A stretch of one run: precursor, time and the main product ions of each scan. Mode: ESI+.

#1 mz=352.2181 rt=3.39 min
strong (>30%): 235.0951 333.1999 251.1293 293.1720 352.2157 195.1161 121.0409 282.1475 334.2099 145.0645 193.0243 277.1618 335.9468 93.0714 161.0966 197.1381 211.9111 224.1185 124.0766 229.1430 178.0273 206.0556 297.9401
medium (5-30%): 150.0573 187.1189 236.0995 294.1812 177.0195 175.0343 277.1090 337.1800 291.1981

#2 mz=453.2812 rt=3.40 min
strong (>30%): 453.2806
medium (5-30%): 451.2679 435.2642 203.0479 127.0759 151.0396 179.1077 335.1479 393.1888 218.0867 151.0788 179.0091 251.1243 307.1259 342.9399 413.0883 451.1013 213.1536 226.1144 283.1549 314.1385 337.1634 388.1865
weak (<5%): 125.0947 140.0690 147.0428 149.0953 305.1955 369.1713 396.2271 253.0806 393.2222 397.2292 200.9906 367.1404 391.2088

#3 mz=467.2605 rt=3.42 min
strong (>30%): 467.2622 465.2486
medium (5-30%): 451.2621 161.0563 333.2174 418.9864 258.0934 351.1787 449.2435 381.1523 317.0821 217.0871 251.1272 315.1913 465.1587 105.0686 303.0493 127.0894 173.0959 335.1422 165.0920 183.0362 293.1311 205.1333 208.0702 261.1610 263.0950 323.0867 134.0520 177.1728 207.0987 211.9952 301.0795 140.0678 331.1946 267.1567

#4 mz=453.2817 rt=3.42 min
strong (>30%): 453.2816 451.2614
medium (5-30%): 433.2174 167.0707 451.1901 105.0747 285.1221 149.0613 393.2271 163.1086 267.1649 295.1526 269.1342 179.1638 108.0431 215.0711 375.2193 435.2731 224.1722 193.0886 303.0771
weak (<5%): 175.0507 245.0275 286.0206 319.1315 341.0912 161.0615 193.1209 276.1498 83.0522 135.0831 243.0639 147.0410 436.2794 415.2057

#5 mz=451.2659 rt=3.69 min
strong (>30%): 451.2641 449.2486
medium (5-30%): 433.2494 435.2520 125.1014 435.2697 193.0837 95.0519 295.1490 434.2686 225.1144 135.1749 391.2076 81.0302 329.1705 249.1456 335.1855 172.1069 233.1199 279.1304 150.0330 235.0884 103.0393 115.9663 161.0592 238.1254 251.1559 309.1326 124.8921 131.0887 165.0564 221.1128 291.1678 91.0567 123.0385 154.1194

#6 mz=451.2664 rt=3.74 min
strong (>30%): 451.2671
medium (5-30%): 433.2528 449.2471 335.1414 123.0397 167.1066 111.0464 435.2695 107.0517 391.2110 125.1013 393.2269 361.1878 123.0817 153.0925 154.1638 236.1074 249.1060 349.1783 311.0992 367.1543 151.0762 203.0223 289.0427 310.1415 355.0263 97.0640 154.0574 193.0879 245.1441 191.1050 193.1183 228.1823 355.1750 361.3430 189.1072

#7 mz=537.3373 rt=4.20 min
strong (>30%): 537.3417 535.3185
medium (5-30%): 419.2018 97.0660 419.2383 351.2093 268.1668 517.2837 251.1236 191.1392 203.1755 199.1591 93.0702 293.1538 322.1373 159.0808 245.0803 195.0639 213.1619 313.1065 351.1794 379.1989 437.3469 454.2576 127.0801 161.0081 228.1300 265.1082 493.2390 519.3227 119.0879 163.0712 165.1354 192.1288 169.0921 233.9093

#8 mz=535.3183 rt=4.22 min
strong (>30%): 535.3207
medium (5-30%): 533.3041 419.2418 249.1485 247.1391 307.1865 461.2487 477.2827 99.0637 231.0944 125.0612 281.0508 333.1662 332.2085 259.1307 291.0742 193.0657 349.6584 478.2369 177.0640 263.1211 132.0905 149.0612 235.1597 290.9791 319.2202 517.2799 209.0305 235.0711 421.2447 437.2453 487.2725 520.2955 140.0736 161.0612 293.0788

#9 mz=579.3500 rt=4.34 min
strong (>30%): 579.3484
medium (5-30%): 577.3300 463.2693 123.0438 363.2076 523.3249 563.3398 281.1411 521.3131 120.0949 576.3340 197.1436 335.1880 279.1545 517.3110 81.0750 187.1325 190.1183 285.1320 404.1717 561.3485 119.0532 235.1781 479.2133 99.0458 108.0885 139.1090 223.0941 253.1581 257.1088 261.7437 293.2187 464.2720 111.0821 125.0957 282.1270

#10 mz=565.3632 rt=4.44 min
strong (>30%): 565.3682 563.3524
medium (5-30%): 449.2930 387.2350 291.1070 547.3774 549.3303 150.0354 349.1518 421.2250 179.1424 81.0714 191.1145 301.1835 311.2000 365.2313 425.2134 195.0716 229.1491 191.0649 287.1229 347.1679 546.0121 109.0662 125.0657 194.0855 248.0950 259.1259 263.1568 321.2017 549.5404 119.0489 314.1103 322.1161 351.1842 407.2403

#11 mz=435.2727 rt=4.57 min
strong (>30%): 435.2703
medium (5-30%): 433.2188 433.2580 227.1330 247.1331 257.1494 251.1281 171.0991 125.0947 229.1377 269.0791 97.1034 417.2596
weak (<5%): 299.1514 114.0294 243.1499 235.0732 133.0692 324.1817 107.0867 181.1417 184.1209 265.0891 273.0989 167.0696 189.1278 249.1156 320.1841 110.1062 131.0873 164.1109 187.0345 194.0966 238.1438 243.0676 257.1856

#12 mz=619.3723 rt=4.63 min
strong (>30%): 540.0049 477.9897 558.0175 289.9420 351.9603 475.9931
medium (5-30%): 413.9780 415.9760 617.3647 393.9710 291.9789 245.1369 291.9393 455.9861 457.9805 269.9977 541.0065 227.1254 403.2480 561.3375 237.1080 215.1207 292.9226 179.0665 221.9386 332.9350 205.1190 228.1307 248.9176 332.1143 338.2430 411.9890 573.3352 214.2279 221.0583 375.2231

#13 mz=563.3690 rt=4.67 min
strong (>30%): 563.3698
medium (5-30%): 561.3378 447.2752 177.0539 145.0318 107.0847 219.1054 149.0953 251.1219 505.3152 123.0429 137.0637 339.1629 119.0913 319.1918 561.2947 109.1021 295.1110 285.1388 297.1431 503.3205 507.3004 188.1036 221.1500 250.1570 321.1046 227.1627 291.1580 375.1937 503.2850 178.1362 234.0647 339.1005 170.1270 193.1197 233.1273

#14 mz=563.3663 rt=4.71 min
strong (>30%): 563.3643
medium (5-30%): 561.3300 251.1224 505.3052 447.2646 295.1067 525.2957 151.0740 379.2141 547.3580 275.1102 251.1661 161.1296 139.0762 277.1520 83.0504 227.1250 472.3332 113.0618 165.0076 171.1208 421.1837 97.0975 111.0843 311.1738 322.1341 335.1518 491.3081 133.1090 137.1035 249.0905 283.1785 127.0195 172.0913 200.1128 235.1233

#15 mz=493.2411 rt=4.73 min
strong (>30%): 493.2407
medium (5-30%): 491.3000 151.1108 374.2092 110.1065 363.2157 474.2684 135.1193 491.2278 149.0977 177.0562 137.0568 293.1711 333.2040 436.3400 151.0775 205.1133 297.0986 355.2329 356.7095 93.0698 121.0650 162.0966 202.1053 328.9903 146.1026 159.1172 211.0625 474.2365 124.0789 145.0933 185.0950 191.1090 211.0878 249.1043 273.1417

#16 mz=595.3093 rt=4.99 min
strong (>30%): 595.3065
medium (5-30%): 209.0777 409.2216 407.2079 593.3275 435.1936 395.2376 217.1232 385.2338 165.1227 149.0969 172.1199 277.1618 391.2085 145.1053 337.2000 313.1988 211.0903 265.1068 309.1623 262.1853 301.2423 329.2173 478.2244 175.0770 209.0393 299.1479 337.2256 393.2211 409.2683 95.0868 202.0928 219.8933 263.0558 338.1844 353.1678

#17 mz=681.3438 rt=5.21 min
strong (>30%): 681.3428
medium (5-30%): 267.1184 184.0753 493.2413 437.2158 679.4582 227.1306 397.2178 249.1105 106.0875 391.2078 107.0873 419.2184 165.0893 210.0856 267.1582 372.2123 385.1006 247.2049 661.3638 679.3669 292.1284 307.2195 479.2175 141.0889 467.2953 614.3406 163.1114 221.0850 293.2050 374.2783 437.2716 477.2996 647.3397 125.0567 183.1196

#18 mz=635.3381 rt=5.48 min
strong (>30%): 635.3395
medium (5-30%): 633.3633 409.2229 249.1082 475.2310 447.2317 251.1160 448.2519 250.1146 633.3072 415.2347 441.2501 227.1318 123.0847 207.1074 391.2020 421.2152 97.1034 341.1906 125.0970 145.0646 151.1401 199.1389 325.1521 457.1830 310.1769 375.2326 98.1048 411.2367 573.2879 279.2014 385.1558 617.2076 127.0962 161.1372 228.1043

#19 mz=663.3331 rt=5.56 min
strong (>30%): 663.3342
medium (5-30%): 249.1086 184.0700 475.2325 661.4260 227.1265 476.2356 661.3484 437.2162 578.2859 473.2374 149.0989 211.0974 162.0611 253.2311 321.1161 347.1941 344.1876 520.2822 218.0926 427.2115 109.0639 189.1187 589.3433 123.0813 295.1609 321.2552 355.1487 401.2732 115.0716 125.0724 308.1493
weak (<5%): 107.0878 161.0688 239.0265 351.1796

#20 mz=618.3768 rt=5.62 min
strong (>30%): 227.1277 540.0067 477.9866 228.1282 300.9607 125.0949 311.9417 475.9888
medium (5-30%): 290.9317 291.9379 616.3447 209.1211 558.0143 411.2335 373.9549 615.3049 333.1985 415.9717 599.3453 615.3425 235.1353 287.9468 186.9691 190.1521 401.1945 457.9822 583.3558 157.0753 336.2388 397.2269 455.9797 301.0901 354.9471 123.0384 97.9844 107.0873

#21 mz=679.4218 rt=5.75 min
strong (>30%): 677.3704 679.4191
medium (5-30%): 227.1321 515.3142 677.4427 455.3161 184.0729 175.1096 277.1455 189.1115 595.3726 381.1872 193.1184 634.3738 493.2949 207.1102 169.1259 149.0973 161.0966 293.2017 327.1212 454.2960 156.1507 238.1375 389.2740 185.0602 195.1773 215.1452 526.1903 597.0599 93.0702 121.0650 157.0778 285.1825 367.2536 489.2265

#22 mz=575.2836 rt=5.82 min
strong (>30%): 575.2820
medium (5-30%): 227.1248 455.3375 495.3274 417.2149 573.3531 291.1491 573.3112 313.2708 505.3823 572.3194
weak (<5%): 456.3230 262.1595 97.1031 279.1384 282.2776 367.1735 195.1384 287.1634 113.0659 128.9550 131.0895 175.0928 402.2351 160.1149 401.0629 110.1062 235.1354 255.1042 319.1599 355.1803 386.2976 531.3651 100.0473 213.0926 225.1029

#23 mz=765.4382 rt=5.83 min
strong (>30%): 765.4388 763.4207
medium (5-30%): 297.2381 227.1255 258.2753 437.2133 415.2370 151.1121 763.5588 443.2055 578.3399 351.2166 374.2207 575.3174 165.1278 221.1560 570.3255 577.3414 123.0318 268.1553 283.0279 153.0950 153.1271 175.1455 223.1744 231.1213 305.2094 471.2904 123.1136 241.1185 343.1612 255.1806 259.2880 296.1588 297.2050 543.3210

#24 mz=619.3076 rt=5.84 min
strong (>30%): 619.3101
medium (5-30%): 540.0062 499.3586 475.9946 455.9813 477.9898 558.0125
weak (<5%): 415.9738 371.9578 414.9714 411.9826 125.0954 500.3623 393.9673 617.3491 331.9497 351.9828 383.1945 289.9398 313.1754 413.9769 139.1136 421.2268 123.0825 269.9323 539.9496 125.9871 415.2346 129.0793 330.9030 365.2297 458.0088 81.0713 127.1027 204.1275 219.1377

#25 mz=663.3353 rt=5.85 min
strong (>30%): 663.3359
medium (5-30%): 184.0733 661.3646 543.3824
weak (<5%): 661.4189 179.0836 339.1590 301.2213 544.3806 317.1885 563.4066 580.4041 160.1249 227.0825 393.2958 81.0642 87.0332 151.1095 267.1647 351.1930 418.2688 562.3939 194.0905 89.0625 140.0830 621.3249 141.0936 163.1097 178.1149 211.1086 247.1610 249.1059 279.1743 381.0469 469.3466 625.3721

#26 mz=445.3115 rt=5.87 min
strong (>30%): 445.3133 443.2024
medium (5-30%): 249.1079 227.1315 125.1003 153.0876 163.1138 223.1714 89.0625 172.9438 201.1473 244.9993 237.0845 113.0955 123.0826 177.1309 281.1945 363.2584 117.0711 158.0977 161.0915 193.0824 119.0662 315.1875 142.9398 145.1051 183.0879 443.2475

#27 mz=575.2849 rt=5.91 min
strong (>30%): 575.2821
medium (5-30%): 455.3326 258.2814 456.3339 193.1185 172.1043 241.2392 337.2306 455.2773 527.3351 531.3345 121.1045 449.1965 155.0975 227.1284
weak (<5%): 117.0841 177.1251 437.1942 459.2492 482.2744 137.0545 191.1063 275.0804 393.2291 537.3405 83.0866 151.0722 179.1131 225.1453 361.2283 209.0797 573.3726 293.2130 572.4313 125.0986 573.3043

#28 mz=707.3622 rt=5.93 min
strong (>30%): 707.3578
medium (5-30%): 607.4311 606.4306 705.3777 135.0776 705.4147 153.0925 161.0941 653.4362 111.0800 181.1255 704.4027 465.3332 351.2022 605.4218 588.4146 95.0829 419.9364 150.1024 348.2114 662.3783 145.1032 489.7947 493.2529 169.1232 203.1216 219.1408 241.1463 645.2338 344.1911 693.3928 113.0574 179.0624 321.1766 473.2854 95.0450

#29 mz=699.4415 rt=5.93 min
strong (>30%): 699.4442 605.4230
medium (5-30%): 606.4274 511.3372 189.1100 697.4297 227.1312
weak (<5%): 428.2368 621.4102 289.1443 95.0479 268.2009 352.1131 208.1074 277.1517 697.3314 191.1034 228.1328 375.2057 603.8477 682.4534 257.2568 380.2079 635.2919 134.0911 347.1494 415.2506 388.1667 211.0943 244.2113 274.8260 341.2675 379.1989 383.1843 583.4442 696.2352

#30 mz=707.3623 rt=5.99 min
strong (>30%): 707.3618
medium (5-30%): 184.0771 365.1346 705.4506 213.1176 227.1263 605.4323 189.1093 125.0968 222.9304 366.1350 163.1478 241.1183 705.3312 145.1032 362.6539 474.2865 366.1627 99.0478 153.0506 401.2278 389.2384 607.3563 159.1109 275.1561 704.3875
weak (<5%): 391.1384 607.4327 169.0740 171.1102 394.2481 499.2583 173.1009 221.0581 359.2299 423.2893

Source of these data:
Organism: Homo sapiens
Instrument: maXis
Material: hand skin swab
Clinical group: transplant recipients, chronic illness
Time: lab visit
Side: Left
Method: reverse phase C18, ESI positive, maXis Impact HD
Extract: methanol 100%
Treatment: immunosuppressant therapy after organ transplant
Data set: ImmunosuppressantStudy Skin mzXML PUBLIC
